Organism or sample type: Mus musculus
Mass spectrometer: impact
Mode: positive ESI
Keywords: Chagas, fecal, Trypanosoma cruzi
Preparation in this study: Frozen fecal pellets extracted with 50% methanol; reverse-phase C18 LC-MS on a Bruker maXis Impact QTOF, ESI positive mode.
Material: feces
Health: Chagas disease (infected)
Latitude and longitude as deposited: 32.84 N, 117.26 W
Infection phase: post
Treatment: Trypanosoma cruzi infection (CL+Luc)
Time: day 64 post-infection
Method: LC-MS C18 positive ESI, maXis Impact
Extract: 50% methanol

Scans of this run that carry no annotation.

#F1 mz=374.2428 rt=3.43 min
84.0492;7
86.1010;100
87.1045;8
102.0601;11
116.0748;11
120.0849;30
132.1062;29
143.1216;12
147.1180;8
157.1380;33
197.1316;34
215.1426;36
233.1686;8
243.1377;39

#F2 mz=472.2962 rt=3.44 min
137.0637;21
205.1374;16
206.1211;100
207.1239;13
235.1475;19
236.1316;98
237.1345;15
276.2106;15
277.1949;20
294.2205;15
306.2203;16
307.2053;18
324.2317;13
455.2563;22

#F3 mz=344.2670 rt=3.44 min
70.0706;15
72.0859;17
86.1015;100
87.1043;6
110.0747;7
120.0850;5
132.1060;7
183.1537;5
185.1687;63
187.1483;7
199.1839;5
213.1633;5
229.1580;41
245.1897;10

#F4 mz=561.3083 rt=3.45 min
86.1015;41
136.0799;49
151.0912;33
162.0589;34
177.1064;38
195.0800;41
221.0961;47
257.1175;35
267.0996;28
289.1425;100
317.1378;30
342.1685;57
374.1947;71
392.2057;33

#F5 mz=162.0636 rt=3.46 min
89.0438;34
92.0534;6
116.0540;100
117.0592;10
118.0684;14
120.0484;16
130.0698;19
134.0648;25
143.0770;18
144.0481;43
160.0782;9

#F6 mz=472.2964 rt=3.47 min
137.0637;23
205.1372;17
206.1212;100
207.1242;14
235.1473;18
236.1316;97
237.1349;15
276.2104;13
277.1948;18
294.2207;12
306.2207;14
307.2054;15
324.2308;11
455.2562;17

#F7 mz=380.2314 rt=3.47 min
74.0664;5
86.1015;19
101.0754;9
120.0850;10
142.1268;19
143.1230;9
166.0905;5
169.1373;4
187.1479;100
188.1509;8
215.1424;3

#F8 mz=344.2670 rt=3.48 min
70.0707;42
72.0875;17
84.0849;9
86.1016;100
110.0752;11
120.0847;10
132.1044;8
183.1525;12
184.1584;7
185.1687;31
216.1773;12
229.1585;98
230.1583;13
231.1740;13

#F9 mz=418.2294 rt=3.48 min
86.1015;28
120.0862;12
130.0690;32
132.0851;31
132.1068;15
134.0647;11
143.1216;14
159.0956;100
160.0991;14
170.0640;48
177.1073;13
195.0808;13
221.0977;11
289.1421;16

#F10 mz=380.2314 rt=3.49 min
74.0660;6
86.1013;35
101.0760;10
110.0754;7
120.0848;23
136.0811;4
142.1263;22
143.1219;7
166.0902;15
187.1473;100
188.1503;9
215.1433;5
221.1337;4
267.1379;8

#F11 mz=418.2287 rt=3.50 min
86.1009;34
120.0855;32
129.1061;15
130.0689;36
132.0857;32
132.1056;14
159.0961;100
160.0984;13
170.0634;36
177.1060;19
187.1475;25
215.1428;13
221.0968;16
289.1433;20

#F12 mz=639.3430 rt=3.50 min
116.0751;43
120.0853;38
263.1426;100
265.1574;60
279.1376;25
293.1514;53
295.1681;94
313.1783;40
323.1631;64
331.1904;17
341.1742;20
440.2200;38
470.2314;21
555.2840;17

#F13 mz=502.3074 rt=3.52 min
72.0865;5
137.0637;21
179.0742;5
235.1473;17
236.1316;100
237.1350;17
250.1474;8
253.1578;7
279.1378;4
306.2204;16
307.2052;19
308.2082;4
324.2310;13
485.2666;10

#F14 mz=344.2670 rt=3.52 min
72.0862;26
86.1015;100
87.1049;5
110.0755;5
120.0851;5
132.1058;8
183.1533;3
185.1688;60
186.1723;4
199.1847;4
213.1629;8
229.1592;6
231.1717;6
245.1898;16

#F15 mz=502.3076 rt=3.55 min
72.0866;6
86.1011;11
137.0635;19
235.1474;18
236.1314;100
237.1351;16
245.1523;5
250.1480;7
253.1576;7
279.1369;12
306.2207;13
307.2042;19
324.2304;12
485.2662;9

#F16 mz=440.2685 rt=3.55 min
86.1017;12
107.0543;10
132.0695;15
147.0481;74
201.0590;19
204.1058;37
205.1373;11
206.1209;100
207.1233;10
256.0634;10
277.1945;28
294.2206;29
323.0955;13
425.2460;10

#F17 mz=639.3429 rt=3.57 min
116.0747;31
120.0850;23
218.1057;24
263.1422;100
265.1574;34
279.1370;31
293.1522;31
295.1679;62
313.1785;59
323.1630;50
331.1889;45
341.1738;33
359.1835;22
470.2305;26

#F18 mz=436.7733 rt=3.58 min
86.1012;13
120.0848;13
129.1063;22
136.0803;10
147.0479;100
173.1327;31
201.0584;19
201.1279;11
204.1055;65
229.1575;12
275.1779;20
292.2052;44
323.0926;30
422.1624;12

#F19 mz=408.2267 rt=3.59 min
84.0495;19
84.0865;17
86.1009;66
102.0599;19
110.0752;27
120.0851;100
129.1055;16
136.0798;89
166.0903;44
197.1330;30
215.1429;72
231.1161;15
249.1619;13
277.1235;15

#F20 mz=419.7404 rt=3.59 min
86.1014;31
110.0762;14
120.0850;100
121.0883;9
129.1059;9
147.1172;9
156.0812;27
157.1359;10
159.0967;10
185.1308;8
188.0745;12
201.1270;10
229.1219;9
366.2137;8

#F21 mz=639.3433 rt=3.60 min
116.0751;35
120.0850;24
218.1059;28
236.1161;25
263.1424;100
265.1577;41
279.1372;33
293.1529;36
295.1684;70
313.1787;65
323.1633;51
331.1892;48
341.1736;35
470.2310;28

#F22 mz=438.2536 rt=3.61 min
86.1013;13
120.0851;19
147.0479;100
148.0522;11
201.0590;12
204.1057;61
206.1212;16
229.1590;11
275.1794;22
291.0681;12
292.2056;32
323.0946;21
348.1248;17
436.2244;17

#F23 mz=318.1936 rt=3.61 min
86.1009;7
110.0758;9
116.0748;5
120.0851;9
130.0691;22
132.0844;42
142.0685;8
144.0854;34
158.1208;5
159.0959;100
160.0988;11
170.0628;17
228.0497;4
301.1573;4

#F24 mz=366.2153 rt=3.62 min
84.0863;6
86.1015;35
87.0595;4
110.0744;15
120.0856;46
128.1119;7
129.1082;4
136.0795;7
146.0638;6
166.0905;9
173.1318;100
174.1364;6
201.1276;5
207.1165;7

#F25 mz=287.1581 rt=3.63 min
105.0721;4
110.0756;3
130.0694;3
158.0647;5
215.1287;100
216.1316;7

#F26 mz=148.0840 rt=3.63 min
77.0446;7
79.0595;7
91.0592;4
94.0690;15
95.0551;6
103.0586;55
105.0491;14
106.0695;100
107.0721;6
118.0703;13
119.0755;3
120.0853;14
130.0697;56
131.0739;10

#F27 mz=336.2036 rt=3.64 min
70.0705;8
86.1015;65
110.0754;28
120.0854;100
121.0885;8
130.0676;7
136.0795;18
137.0830;9
143.1218;66
146.0650;8
147.1181;6
166.0907;13
176.1129;8
177.1071;9

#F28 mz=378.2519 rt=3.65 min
72.0863;24
86.1013;100
87.1045;8
104.0569;13
120.0852;52
166.0898;18
172.1197;34
176.1107;8
185.1689;66
187.1479;11
213.1623;9
217.1401;30
229.1574;9
265.1575;11

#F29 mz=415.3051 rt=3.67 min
72.0865;26
86.1015;100
110.0764;23
120.0850;42
129.1075;17
136.0805;17
143.1212;81
157.1379;96
171.1159;51
185.1328;45
228.0515;77
231.1752;22
245.1895;40
413.2552;21

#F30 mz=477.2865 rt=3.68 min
86.1012;6
101.0757;4
116.0751;29
120.0850;37
121.0882;4
142.1272;4
187.1480;100
188.1507;12
215.1428;31
216.1449;4
263.1422;32
264.1456;6

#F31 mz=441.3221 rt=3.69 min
70.0706;13
86.1015;20
120.0848;16
136.0792;5
147.0483;7
183.1530;7
185.1685;16
187.1468;8
206.1218;15
213.1632;6
215.1433;7
225.0938;7
229.1587;100
230.1624;13

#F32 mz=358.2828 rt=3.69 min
70.0704;9
84.0867;9
86.1016;100
110.0749;18
116.0735;8
120.0847;33
121.0874;8
130.0679;10
187.1514;8
199.1850;35
221.1289;11
227.1747;7
245.1870;11
289.1638;16

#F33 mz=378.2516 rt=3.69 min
70.0705;24
86.1015;32
110.0738;6
120.0848;100
121.0894;7
183.1526;10
185.1688;7
187.1465;9
217.1386;14
221.1315;6
229.1582;19
233.1691;7
263.1422;64
264.1454;13

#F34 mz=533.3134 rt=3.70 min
86.1011;22
112.0806;22
116.0751;46
120.0847;45
130.0905;19
141.1068;15
169.1013;35
225.1629;83
243.1736;25
245.1531;30
253.1580;46
263.1418;100
264.1457;21
273.1472;15

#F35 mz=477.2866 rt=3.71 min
86.1012;7
101.0757;4
116.0749;33
120.0849;41
121.0881;4
142.1267;5
187.1477;100
188.1510;12
215.1424;26
216.1447;3
263.1423;28
264.1459;5

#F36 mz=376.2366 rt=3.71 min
70.0706;16
72.0864;6
86.1015;15
104.0584;7
120.0850;100
121.0883;6
172.1192;12
183.1535;6
217.1399;20
219.1520;9
229.1573;9
263.1416;55
264.1455;7
279.1715;9

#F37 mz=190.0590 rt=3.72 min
89.0434;9
116.0542;65
144.0487;100
145.0528;4
162.0276;4
162.0591;82
163.0633;10

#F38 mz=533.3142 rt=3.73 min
86.1013;16
112.0799;9
116.0751;52
120.0849;48
130.0897;10
132.0697;57
225.1627;38
243.1733;14
245.1531;100
246.1563;10
253.1582;24
263.1420;80
264.1462;12
273.1473;38

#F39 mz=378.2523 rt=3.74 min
70.0706;10
72.0863;12
86.1009;26
104.0569;5
120.0849;100
121.0882;10
166.0893;8
172.1194;7
185.1684;17
217.1398;8
219.1535;9
229.1594;6
263.1425;10
279.1732;10

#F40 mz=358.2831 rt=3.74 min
86.1013;100
87.1046;6
105.0752;3
120.0855;5
132.1066;8
199.1839;36
227.1781;5
245.1889;18

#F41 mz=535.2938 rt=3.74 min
86.1010;17
116.0747;45
120.0850;41
130.0904;11
132.0695;57
136.0791;8
225.1633;35
243.1732;14
245.1528;100
246.1550;12
253.1575;19
263.1420;70
264.1444;13
273.1469;35

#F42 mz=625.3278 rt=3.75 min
116.0747;5
120.0847;7
222.1006;16
263.1415;18
279.1370;6
281.1523;8
299.1632;8
317.1750;6
335.1831;7
363.1794;5
477.9900;6
540.0077;11
622.0294;100
623.0325;26

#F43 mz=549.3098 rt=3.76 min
86.1012;7
100.0805;13
116.0751;29
120.0849;26
146.0851;100
147.0882;7
239.1787;27
259.1688;67
260.1714;10
263.1425;47
264.1451;8
267.1740;10
287.1631;35
288.1664;6

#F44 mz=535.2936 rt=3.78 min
86.1011;22
116.0751;51
120.0852;54
130.0912;22
132.0696;58
187.1479;88
215.1429;40
223.1110;17
225.1629;36
243.1740;23
245.1530;100
253.1578;18
263.1420;79
273.1477;33

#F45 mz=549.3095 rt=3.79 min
86.1012;6
100.0803;13
116.0748;28
120.0848;22
146.0852;100
147.0881;7
239.1787;16
259.1685;73
260.1713;11
263.1424;41
264.1452;8
267.1742;6
287.1632;36
288.1670;5

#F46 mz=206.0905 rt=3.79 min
118.0693;4
128.0536;30
132.0485;12
146.0641;100
147.0669;6

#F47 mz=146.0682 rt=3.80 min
77.0419;3
91.0583;16
101.0420;5
105.0502;7
117.0623;10
118.0692;7
128.0536;100
129.0507;27
130.0464;4

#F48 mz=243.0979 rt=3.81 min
103.0592;4
118.0680;4
130.0683;9
145.0801;20
157.0671;4
170.0748;23
172.0907;100
173.0936;8
190.1011;4
198.0697;77
199.0721;7
200.0858;11
216.0803;66
217.0833;7

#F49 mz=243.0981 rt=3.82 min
103.0577;5
118.0688;6
130.0691;13
145.0801;22
157.0688;5
170.0746;24
172.0910;100
173.0937;8
190.1021;4
198.0702;85
199.0729;7
200.0858;12
216.0804;67
217.0835;5

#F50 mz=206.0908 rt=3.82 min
118.0692;6
128.0536;33
132.0484;13
146.0642;100
147.0682;6

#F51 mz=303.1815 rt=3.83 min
81.0765;5
91.0602;5
96.0845;6
110.0772;7
120.0845;12
121.0687;7
124.0800;22
130.0697;6
137.0631;7
138.0966;6
147.1191;10
164.0770;7
180.1055;100
181.1093;6

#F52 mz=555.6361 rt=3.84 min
86.1008;66
120.0849;31
132.1047;32
136.0798;33
159.0961;100
180.1061;38
195.0798;43
221.0971;36
221.1321;45
229.1561;35
289.1427;95
342.1686;65
374.1929;59
392.2079;39

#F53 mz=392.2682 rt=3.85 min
86.1017;100
93.0756;12
107.0901;15
110.0751;16
116.0760;17
120.0847;27
130.0697;16
132.0858;16
159.0953;43
180.1066;19
188.0726;15
199.1839;31
201.1279;13
377.2808;15

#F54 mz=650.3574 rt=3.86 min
116.0743;12
120.0856;15
213.1628;15
229.1212;16
247.1317;100
250.1310;19
263.1416;34
274.1453;16
342.2051;17
360.2161;61
361.2167;11
388.2122;36
389.2168;12
535.2792;14

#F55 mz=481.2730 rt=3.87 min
85.0338;35
86.1017;16
110.0756;30
120.0850;33
126.0262;56
149.1363;25
167.1465;19
173.1324;22
187.1476;22
231.1629;36
269.1775;19
302.1445;23
356.2462;100
357.2469;23

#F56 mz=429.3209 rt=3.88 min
86.1015;100
110.0749;8
120.0850;32
129.1068;8
136.0791;13
157.1370;67
159.0937;9
173.1319;11
180.1045;8
185.1322;43
199.1837;18
245.1898;23
309.0890;16
427.2299;12

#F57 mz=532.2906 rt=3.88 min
86.1013;100
110.0755;32
116.0752;65
120.0851;74
130.0906;42
132.0702;46
155.0856;43
159.0959;52
199.1839;87
227.1793;52
243.1737;32
245.1528;70
263.1436;50
289.1398;30

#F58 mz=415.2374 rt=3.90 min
72.0862;14
107.0534;29
137.0636;80
138.0680;6
149.0642;11
179.0744;13
220.1367;100
221.1397;15
237.1633;56
238.1662;8
250.1468;81
251.1501;13
267.1736;50
268.1765;7

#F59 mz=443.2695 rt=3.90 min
86.1009;4
107.0536;17
130.1269;26
149.0642;5
206.1209;100
207.1239;13
277.1934;10
278.1784;23
279.1833;5
295.2047;43
296.2072;8

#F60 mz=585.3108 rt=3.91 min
108.0489;3
116.0751;4
120.0852;9
122.0649;7
126.0595;4
138.0590;11
166.0536;100
167.0570;9
251.1420;5
279.1380;3
295.1675;24
296.1734;3
323.1631;4
541.2678;9
